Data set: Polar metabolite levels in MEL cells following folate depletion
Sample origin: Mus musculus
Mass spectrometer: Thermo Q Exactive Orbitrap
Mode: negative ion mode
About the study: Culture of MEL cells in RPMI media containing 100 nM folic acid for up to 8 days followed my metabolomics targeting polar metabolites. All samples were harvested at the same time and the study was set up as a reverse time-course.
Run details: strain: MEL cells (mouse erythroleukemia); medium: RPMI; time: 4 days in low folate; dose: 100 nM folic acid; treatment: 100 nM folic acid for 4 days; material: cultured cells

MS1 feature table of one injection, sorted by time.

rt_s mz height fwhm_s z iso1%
549 212.076 1.2e5 23 - -
549 74.994 1.2e5 20 - -
549 372.972 1.2e5 9 - -
549 125.901 1.2e5 18 - -
549 171.140 1.1e5 25 - -
549 153.017 1.1e5 14 - -
549 353.074 1.0e5 18 - -
549 94.993 9.0e4 23 - -
549 265.148 8.7e4 20 - -
549 339.201 8.7e4 20 - -
549 170.834 8.7e4 9 - -
549 217.017 6.9e4 9 - -
549 160.950 6.2e4 11 - -
549 140.966 4.9e4 16 - -
549 98.949 4.6e4 9 - -
549 116.973 4.4e4 16 - -
549 276.979 4.4e4 9 - -
549 503.127 3.9e4 7 - -
551 95.980 4.1e5 29 1 15
551 409.044 2.2e5 14 - -
551 114.056 1.7e5 25 - -
551 144.976 1.7e5 25 - -
551 149.046 1.5e5 23 - -
551 368.039 1.1e5 9 - -
551 134.048 1.0e5 11 - -
551 138.020 8.9e4 14 - -
551 313.005 8.8e4 11 - -
551 205.053 8.8e4 14 - -
551 296.026 8.6e4 9 - -
551 125.025 7.8e4 16 - -
551 407.064 7.6e4 16 - -
551 361.008 7.6e4 11 - -
551 443.142 7.4e4 14 - -
551 379.017 7.0e4 9 - -
551 127.015 6.7e4 14 - -
551 212.018 6.5e4 9 - -
551 172.971 6.4e4 14 - -
551 141.005 6.0e4 9 - -
551 126.020 5.6e4 9 - -
551 91.022 5.4e4 11 - -
